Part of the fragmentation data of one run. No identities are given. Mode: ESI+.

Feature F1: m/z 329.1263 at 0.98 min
149.0595 100
205.0378 41
105.0332 35
217.0760 25
187.0279 23
223.0488 10
199.0638 9
179.0593 8
180.0894 7
161.0476 7
171.0867 7
329.1305 6
235.0827 5
311.1181 5

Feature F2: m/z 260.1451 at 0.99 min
171.0853 100
180.0901 78
217.0736 59
118.0465 25
144.0619 24
199.0633 23
127.0512 20
162.0798 9
125.0953 9
235.0827 8
107.0870 7
191.0589 7
109.0422 6
147.0331 6

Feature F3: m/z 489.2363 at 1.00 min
329.1268 100
311.1158 29
205.0371 24
330.1285 15
217.0743 11
187.0278 10
235.0836 6
223.0467 6
199.0650 6
312.1211 5
331.1300 4
143.1066 4
169.0152 3
171.0848 2

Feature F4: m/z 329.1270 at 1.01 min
149.0594 100
205.0377 30
105.0333 21
187.0282 19
217.0739 15
223.0492 10
199.0645 8
179.0577 7
180.0905 7
169.0169 5
143.0368 4
143.1094 4
235.0848 4
171.0837 4

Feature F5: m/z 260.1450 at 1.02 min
171.0847 100
180.0902 67
217.0738 61
118.0465 25
199.0646 22
144.0620 18
127.0518 16
125.0957 15
235.0850 11
151.0698 9
162.0821 9
143.1055 8
181.0547 7
191.0587 6

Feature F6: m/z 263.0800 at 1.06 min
261.1295 100
143.1060 10
105.0352 8
217.0748 8
171.0829 6
191.0603 6
181.0571 6
199.0637 6
125.0964 6
95.0480 5
173.0253 4

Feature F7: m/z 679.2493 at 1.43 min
365.1346 100
337.1039 66
366.1372 30
338.1075 14
367.1412 4
139.0365 3
291.0799 3
343.9972 3
322.0806 2
331.0909 2

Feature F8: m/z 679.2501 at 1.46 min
365.1349 100
337.1034 51
366.1384 16
338.1057 8
367.1393 3
343.9902 2

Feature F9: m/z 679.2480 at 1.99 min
365.1346 100
337.1033 58
366.1366 24
338.1061 10
467.1822 6
367.1378 3

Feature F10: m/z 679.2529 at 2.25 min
365.1348 100
337.1026 58
366.1390 22
338.1042 8
185.0786 3
367.1373 2

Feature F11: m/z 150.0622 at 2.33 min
105.0344 100
95.0494 42
77.0390 18
106.0401 6
91.0536 5
95.0838 4
79.0534 4

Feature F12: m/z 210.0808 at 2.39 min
105.0338 100
149.0595 44
95.0507 11
106.0365 10
150.0616 10
105.0688 5
207.0572 3

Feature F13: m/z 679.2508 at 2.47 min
365.1344 100
337.1024 48
366.1365 16
338.1022 9
397.1451 5
337.0624 4
185.0798 4
309.1292 3
367.1317 3
243.0975 3
365.0766 3
364.9862 2
517.1215 2

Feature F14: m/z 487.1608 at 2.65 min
301.0718 100
209.0774 34
302.0758 14
303.0714 4
210.0809 3
226.0254 2

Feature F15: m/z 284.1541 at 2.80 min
167.0692 100
265.1394 97
163.0745 41
284.1541 40
107.0483 22
266.1412 19
195.1004 17
153.0554 13
168.0773 12
105.0711 11
151.0755 10
215.0196 9
149.0571 9
151.0386 8

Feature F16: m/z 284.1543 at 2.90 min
265.1399 100
284.1544 23
266.1447 21
215.0992 11
105.0701 10
259.0854 10
136.0757 8
215.0214 8
282.1322 7
177.1335 7
197.0129 7
137.0594 7
165.0931 7
161.0966 7

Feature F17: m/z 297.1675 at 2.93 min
297.1672 100
279.1652 25
215.0198 10
197.0081 7
295.1523 7
245.0704 6
105.0324 5
233.1703 5
223.1443 5
95.0869 5
203.0642 5
181.0476 4
261.1509 4
135.0422 4

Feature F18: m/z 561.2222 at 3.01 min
249.0641 100
387.1322 93
231.0539 47
388.1356 13
213.0427 10
389.1443 9
250.0675 8
337.1024 8
405.1439 6
311.1446 4
305.0865 3
289.0595 3
267.0748 3
232.0574 3

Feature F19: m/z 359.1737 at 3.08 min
235.0847 100
217.0745 74
199.0645 22
163.0755 16
105.0336 14
233.0690 9
236.0876 7
215.0594 6
218.0771 5
181.0533 4
253.0954 3

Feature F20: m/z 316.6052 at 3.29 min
149.0598 100
105.0338 38
150.0631 12
98.9767 6
167.0710 6
249.1115 5
106.0369 3
159.0800 3
116.9878 3
187.0734 3
219.1020 3
204.0775 2
151.0404 2
146.9958 2

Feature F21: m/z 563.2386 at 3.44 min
319.1066 100
301.0961 37
263.0801 22
320.1100 14
245.0699 12
563.2378 6
302.0995 5
227.0592 4
321.1117 2

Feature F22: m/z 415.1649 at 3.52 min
263.0802 100
245.0697 87
227.0594 25
264.0831 11
246.0732 8
281.0901 6
415.1644 6
209.0496 5
173.0596 5
217.0857 4
189.0434 4
205.0868 4
167.0721 3
228.0621 3

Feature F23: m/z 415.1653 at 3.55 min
263.0802 100
245.0699 91
227.0593 26
264.0833 11
246.0731 10
281.0908 7
415.1649 6
209.0478 6
189.0427 5
228.0617 4
165.0906 2

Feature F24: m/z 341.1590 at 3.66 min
163.0759 100
105.0334 84
341.1586 62
170.0572 36
267.1580 20
339.1795 19
169.0509 13
339.2277 12
181.0493 8
154.1215 8
141.0580 6
164.0792 6
321.2151 6
172.1333 6

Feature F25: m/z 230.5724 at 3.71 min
105.0344 100
215.0229 65
149.0602 59
197.0125 40
179.0022 23
95.0495 11
106.0378 10
160.9916 10
150.0634 10
77.0400 7
216.0268 5
163.0283 4
198.0157 3
181.0385 3

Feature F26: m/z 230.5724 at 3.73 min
105.0344 100
215.0232 58
149.0600 53
197.0127 37
179.0017 23
106.0378 11
95.0496 11
160.9917 10
150.0643 8
77.0401 7
216.0259 6
163.0287 5
198.0164 4
117.0021 4

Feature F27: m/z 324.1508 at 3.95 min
306.2113 100
215.0250 92
105.0345 90
126.0561 85
137.0954 56
107.0868 52
322.2046 51
123.0798 47
145.1010 46
121.0651 46
131.0863 45
95.0867 44
322.1739 43
125.0970 41

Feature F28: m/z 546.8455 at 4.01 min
337.1057 100
233.0799 18
338.1092 15
89.0602 9
133.0858 9
335.1867 6
261.1025 6
365.1365 5
177.1122 5
234.0815 3
339.1138 3
102.0676 3
335.1422 3
336.1880 3

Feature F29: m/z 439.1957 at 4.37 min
437.2877 100
439.1954 23
436.2401 19
437.2115 17
233.0809 10
419.2714 6
213.1473 5
213.0392 5
245.0686 5
163.1130 5
249.0639 4
149.0941 4
291.1125 4
147.0420 4

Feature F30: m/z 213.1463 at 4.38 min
105.0342 100
149.0594 36
95.0493 15
77.0401 9
106.0372 7
91.0550 5
107.0847 4
150.0621 4
135.1163 3
93.0699 3
99.0441 2
81.0733 2

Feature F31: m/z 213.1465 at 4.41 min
105.0342 100
149.0595 43
95.0498 18
77.0397 10
106.0384 7
93.0706 5
150.0625 5
105.0710 4
107.0860 3
91.0546 3
84.9582 3
135.1162 2
119.0845 2
133.1019 2

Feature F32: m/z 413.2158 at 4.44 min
413.2160 100
411.1989 25
149.0978 10
296.1031 8
215.0233 8
107.0848 7
125.0609 6
175.0734 6
121.0994 5
245.0698 5
351.1378 5
109.1001 4
121.0642 4
197.0124 4

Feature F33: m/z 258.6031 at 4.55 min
105.0338 100
215.0227 61
197.0120 40
163.0749 34
179.0018 20
106.0375 10
160.9914 9
95.0494 6
216.0260 5
164.0787 4
198.0152 4
229.0391 4
133.0178 3
233.0322 3

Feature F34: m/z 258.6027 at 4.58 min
105.0337 100
163.0750 39
215.0216 30
197.0125 19
106.0372 9
179.0016 8
164.0779 5
160.9913 4
95.0486 3
229.0392 3
77.0415 3
211.0290 2
198.0137 2
216.0249 2

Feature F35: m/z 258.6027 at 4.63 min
105.0338 100
215.0224 96
197.0118 63
163.0752 37
179.0014 34
160.9910 16
106.0365 10
233.0319 7
216.0261 7
164.0789 5
131.0014 5
198.0157 5
95.0495 4
191.0588 4

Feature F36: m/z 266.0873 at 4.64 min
150.9839 100
105.0339 46
168.9944 44
212.9842 36
253.0150 29
209.0260 20
148.9897 16
132.9722 11
230.9925 10
130.9787 10
163.0737 7
205.0147 7
187.0043 7
191.0159 6

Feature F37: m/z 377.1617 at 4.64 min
258.1011 100
215.0220 71
295.0849 54
197.0118 44
313.0957 28
179.0014 26
197.0826 26
105.0340 24
206.0878 15
191.0586 12
209.0683 12
160.9904 10
277.0756 9
145.0704 9

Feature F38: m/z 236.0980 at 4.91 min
105.0333 100
163.0737 21
171.0316 15
189.0416 12
95.0489 10
130.9993 7
123.0442 6
149.0125 6
77.0399 6
231.0869 6
227.0580 6
195.0354 6
107.0843 5
91.0576 5

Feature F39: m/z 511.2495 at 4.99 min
511.2484 100
285.1002 18
509.2770 14
387.2033 13
247.0827 6
193.1211 5
165.0888 5
155.1061 5
211.1310 4
151.1103 4
285.0694 4
229.0707 4
293.2110 4
388.2035 4

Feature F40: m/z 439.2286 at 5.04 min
439.2291 100
437.2175 19
437.2803 15
436.2733 14
249.1487 13
437.2533 12
436.2299 10
133.0989 9
177.1264 9
149.0977 8
149.0587 7
147.0795 6
215.0258 6
227.1274 6

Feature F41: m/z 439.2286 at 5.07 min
439.2263 100
436.2733 60
437.2455 35
437.2768 31
249.1451 26
233.0742 11
163.1112 11
227.1222 10
147.1160 10
105.0334 10
161.0948 9
149.0596 8
83.0853 8
149.0957 8

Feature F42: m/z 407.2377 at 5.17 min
407.2377 100
405.2229 49
237.0941 15
149.0570 10
105.0318 9
333.2042 9
257.0421 9
197.0097 8
387.1956 8
247.0846 7
165.0859 7
149.0947 6
135.0788 6
137.0586 6

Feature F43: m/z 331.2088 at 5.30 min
149.0585 100
125.0947 30
105.0331 27
97.1008 23
189.1090 14
150.0605 13
107.0839 11
153.0896 11
95.0858 9
279.1923 8
135.1156 5
109.1015 5
171.1009 5
81.0707 5

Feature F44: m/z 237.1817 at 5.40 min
105.0331 100
163.0748 33
95.0503 12
137.0573 7
164.0787 5

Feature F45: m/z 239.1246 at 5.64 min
105.0326 100
163.0723 28
95.0494 11
91.0570 6
106.0354 5

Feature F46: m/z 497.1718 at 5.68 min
497.1725 100
233.0748 32
381.0895 27
382.0916 6
234.0785 5
495.2950 2
261.1044 2
381.0022 1
383.0977 1
149.0557 1
494.2790 1
305.0966 1
149.0946 1
163.1091 1

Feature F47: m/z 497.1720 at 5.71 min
497.1727 100
381.0901 30
233.0752 27
277.0643 14
382.0940 8
129.0509 5
261.1058 5
234.0791 3
278.0679 3
495.2899 3
305.0960 2
133.0971 2
139.0740 2
495.2578 2

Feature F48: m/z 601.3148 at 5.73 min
598.3215 100
599.3240 33
365.1325 25
410.2177 19
261.1038 12
227.1247 10
123.0781 7
438.2132 6
366.1364 6
597.3213 6
409.2183 6
413.2083 6
211.0916 5
407.0541 4

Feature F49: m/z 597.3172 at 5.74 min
597.3173 100
595.3377 33
409.2141 23
437.2093 12
227.1256 8
410.2197 6
211.0905 5
387.2296 5
189.1088 4
183.0962 4
594.3238 2
351.2089 2
369.1941 2
125.0914 2

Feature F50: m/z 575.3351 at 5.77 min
337.0999 100
227.1241 95
261.1060 91
365.1303 64
189.1087 52
125.0949 43
245.1345 38
338.1015 24
171.0985 21
335.2128 20
399.2287 19
97.1002 18
387.2340 17
293.2055 17

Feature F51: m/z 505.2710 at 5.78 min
503.3441 100
317.1663 88
505.2725 54
503.2960 42
318.1739 22
111.0775 8
109.1005 8
319.1766 8
125.0946 7
369.1841 6
107.0834 6
191.1028 6
149.0580 6
233.0781 6

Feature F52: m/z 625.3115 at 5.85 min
622.0198 100
623.0228 25
625.3104 17
539.9971 10
437.2073 5
477.9817 4
558.0079 4
475.9855 3
393.9639 2
541.0031 2

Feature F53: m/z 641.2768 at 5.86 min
335.2133 100
295.2220 24
331.1834 23
227.1224 20
453.1730 19
641.2706 17
277.2137 16
336.2160 15
173.1134 11
639.3290 9
155.1060 9
337.2248 9
369.1854 9
337.1006 9

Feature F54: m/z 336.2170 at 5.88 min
336.2166 100
294.2381 44
149.0576 32
215.0198 29
105.0342 28
259.1631 27
197.0105 26
247.0827 22
195.0948 22
203.0564 22
121.0974 21
229.0722 21
109.0988 18
217.0695 17

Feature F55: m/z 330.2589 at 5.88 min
149.0576 100
105.0327 31
95.0845 14
81.0691 10
109.1007 8
135.1140 7
119.0854 7
150.0618 7
133.0994 6
247.0814 6
93.0695 6
165.1249 6
91.0514 5
217.0786 5

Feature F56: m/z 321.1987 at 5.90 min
321.2000 100
259.1644 34
215.0187 17
197.0074 11
105.0304 9
193.0843 8
191.1047 7
93.0684 7
151.0739 6
245.0638 6
203.0264 6
167.1125 6
247.0807 5

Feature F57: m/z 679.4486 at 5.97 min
679.4492 100
365.1295 77
367.2027 42
337.0999 32
335.2131 18
366.1327 17
365.2235 16
677.4259 9
367.1499 8
677.3444 7
338.1015 7
349.1400 6
365.1869 6
366.2246 5

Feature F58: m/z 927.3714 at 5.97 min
927.3720 100
867.3494 24
868.3570 9
807.3308 9
613.2758 7
808.3373 4
747.3155 4
614.2797 4
869.3531 3
425.2318 3
365.2045 3
611.2681 3
305.1834 2
925.4829 2

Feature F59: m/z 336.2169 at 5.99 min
149.0577 100
105.0322 72
215.0191 52
197.0090 39
150.0605 30
178.9985 19
285.0603 14
160.9891 12
151.0630 11
267.0481 10
106.0341 9
216.0195 6
233.0304 4
336.2155 4

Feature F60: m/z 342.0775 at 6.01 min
105.0322 100
149.0573 67
283.0224 26
238.9963 23
150.9817 20
212.9810 19
195.0072 11
168.9923 8
230.9915 8
150.0606 7
106.0359 7
95.0481 6
163.0727 6
265.0089 5

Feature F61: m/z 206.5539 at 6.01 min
105.0325 100
197.0097 37
150.9804 36
178.9998 28
77.0386 15
95.0488 13
160.9899 13
168.9917 11
91.0539 8
116.9978 6
107.0462 6
149.0568 5
109.0625 4

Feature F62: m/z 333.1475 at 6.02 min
149.0573 100
105.0322 30
150.0607 11
215.0190 5
197.0087 3
106.0357 3

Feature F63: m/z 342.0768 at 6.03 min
105.0322 100
149.0571 69
283.0209 22
150.9816 20
238.9963 20
212.9808 19
195.0067 11
168.9915 9
230.9903 7
106.0360 6
95.0481 6
150.0605 6
265.0088 5
176.9973 5

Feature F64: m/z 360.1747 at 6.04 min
149.0570 100
105.0322 34
150.0607 14
201.1457 13
217.1403 8
127.1087 5
163.0722 3
202.1493 2
109.0995 2
125.0947 2

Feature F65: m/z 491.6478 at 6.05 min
334.0909 100
149.0572 65
105.0320 44
475.0987 29
371.0739 13
335.0938 12
215.0188 11
389.0840 10
285.0596 9
476.1028 8
197.0086 7
150.0606 7
267.0494 6
178.9986 4

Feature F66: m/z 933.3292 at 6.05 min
619.2151 100
620.2188 35
637.2250 11
621.2173 10
469.0391 10
638.2281 3
622.2200 2

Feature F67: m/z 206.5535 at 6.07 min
105.0323 100
197.0080 76
150.9811 38
178.9986 33
95.0479 27
77.0382 21
168.9908 19
160.9879 15
116.9973 9
180.0046 6
198.0114 4
149.0604 4
202.0139 4
84.9584 4

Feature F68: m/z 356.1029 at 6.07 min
149.0571 100
105.0323 41
215.0194 11
197.0084 6
150.0606 3
311.0732 3
267.0504 2
178.9971 2
285.0598 2

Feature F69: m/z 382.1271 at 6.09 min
382.1259 100
165.0878 91
291.1902 18
217.0708 13
125.0949 11
105.0333 11
263.1933 11
245.1870 11
193.1187 10
151.1093 9
207.1335 8
149.0584 7
215.0180 6
171.0970 6

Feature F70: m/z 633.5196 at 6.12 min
337.0980 100
149.0572 78
281.2414 38
299.2536 35
319.1837 21
263.2320 21
227.1228 14
245.2212 14
338.1022 14
631.3654 9
282.2430 9
373.2221 9
97.0999 8
409.2106 8

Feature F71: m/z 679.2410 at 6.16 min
365.1284 100
337.0982 66
366.1316 20
338.1023 14
677.4271 7
367.2032 5
367.2366 5
411.2280 5
677.3486 4
367.1335 3
363.2047 3
227.1256 3
365.2227 3
353.2003 2

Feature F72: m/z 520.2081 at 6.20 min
149.0568 100
105.0321 12
150.0601 9
184.0702 8
193.0817 6
337.1209 5

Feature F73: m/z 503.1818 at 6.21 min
149.0567 100
105.0319 15
150.0602 11
193.0815 4
282.0767 2
501.3186 2

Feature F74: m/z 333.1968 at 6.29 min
149.0566 100
105.0314 33
150.0605 12
233.0644 5
215.0184 4
247.0802 3
106.0348 3
197.0078 3
215.0528 3
141.1255 3
331.1738 2

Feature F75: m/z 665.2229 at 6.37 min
351.1127 100
337.0972 75
352.1156 19
338.1014 15
335.2120 4
353.1171 3
339.1023 3
663.3900 2
369.1884 2

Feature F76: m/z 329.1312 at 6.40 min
149.0567 100
163.0716 33
105.0312 32
119.0465 28
150.0609 6
120.0496 6
156.1346 4
164.0756 4
105.0702 4
91.0535 4
107.0831 3
133.0980 3
81.0699 2
109.0613 2

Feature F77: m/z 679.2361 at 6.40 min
365.1279 100
337.0970 57
351.1126 22
366.1299 22
677.3408 13
369.1840 10
338.0987 9
409.1164 7
677.4139 6
337.2289 5
363.1197 4
381.1313 4
367.1337 4
365.2220 4

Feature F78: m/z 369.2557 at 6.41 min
151.1086 100
277.2103 56
165.1239 25
81.0323 23
133.0984 21
249.2159 20
147.1137 20
95.0469 19
81.0684 18
109.0992 17
161.1288 17
93.0671 16
107.0835 15
105.0682 15

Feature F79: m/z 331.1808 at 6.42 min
149.0562 100
105.0312 33
331.1805 32
150.0594 10
163.0714 3
106.0351 2
215.0165 2
193.1206 2

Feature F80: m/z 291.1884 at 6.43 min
193.1163 100
95.0827 11
123.0406 11
194.1205 10
81.0318 10
151.1067 9
95.0471 8
179.1012 7
133.0994 7
105.0673 7
149.0931 7
159.1148 6
179.1361 6
125.0947 6

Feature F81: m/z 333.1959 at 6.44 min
149.0557 100
105.0312 28
150.0609 12
333.1948 12
331.1811 8
106.0345 5
215.0182 2

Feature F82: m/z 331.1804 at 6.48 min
149.0558 100
105.0312 31
331.1811 14
150.0601 9
329.2020 3

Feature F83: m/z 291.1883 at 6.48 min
165.0875 100
151.1090 12
166.0903 11
81.0687 10
193.1162 8
215.0210 7
179.0999 7
79.0540 6
145.0964 5
149.0906 5
105.0311 4
263.0788 4
95.0478 4
107.0840 4

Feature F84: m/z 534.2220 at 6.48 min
149.0564 100
150.0600 13
105.0309 10
193.0809 9
531.3514 6
351.1343 3
532.3589 2
113.0573 2

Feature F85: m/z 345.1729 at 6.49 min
105.0312 100
163.0716 90
345.1728 23
289.1099 10
106.0356 8
164.0748 6

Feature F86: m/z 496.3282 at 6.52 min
184.0687 100
104.1045 26
496.3284 24
124.9958 7
185.0715 7
478.3207 6
493.2964 6
261.1021 4
86.0946 4
258.1049 4
313.2639 4
153.0901 3
107.0836 3
493.2444 2

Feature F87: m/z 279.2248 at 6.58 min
81.0688 100
95.0837 74
109.0980 29
107.0837 27
135.1127 24
67.0531 20
131.0822 15
121.0985 15
93.0682 14
145.0967 13
91.0523 13
133.0968 12
105.0669 11
123.1136 11

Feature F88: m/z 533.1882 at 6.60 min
503.1256 100
105.0309 97
362.1193 80
163.0711 78
504.1284 33
215.0162 13
521.1362 12
399.1007 10
363.1208 9
164.0742 9
106.0342 8
197.0074 7
505.1300 6
359.0712 6

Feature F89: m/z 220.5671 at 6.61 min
105.0316 100
215.0171 89
150.9799 78
197.0074 67
168.9900 32
178.9959 29
95.0470 22
160.9880 13
209.0198 11
77.0378 10
148.9849 10
169.9916 7
216.0209 7
132.9713 6

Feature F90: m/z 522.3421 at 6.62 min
184.0683 100
105.0317 21
163.0714 15
475.0959 10
348.1010 8
149.0555 7
185.0708 6
503.1258 6
124.9953 4
519.3199 4
86.0951 3
362.1214 3
520.3204 3
504.1275 3

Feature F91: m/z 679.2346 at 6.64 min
337.0959 100
365.1266 69
338.0999 20
366.1299 16
335.2099 5
339.1026 3
677.3901 2
367.1343 2

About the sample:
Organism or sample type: Homo sapiens
Mass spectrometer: maXis
Preparation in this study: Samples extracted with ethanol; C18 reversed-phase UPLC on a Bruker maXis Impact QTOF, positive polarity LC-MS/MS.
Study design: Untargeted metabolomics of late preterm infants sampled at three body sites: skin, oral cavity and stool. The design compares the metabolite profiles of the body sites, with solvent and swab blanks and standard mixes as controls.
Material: oral cavity swab
Method: C18 RP-UPLC maXis Impact positive mode
Clinical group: healthy late preterm infant
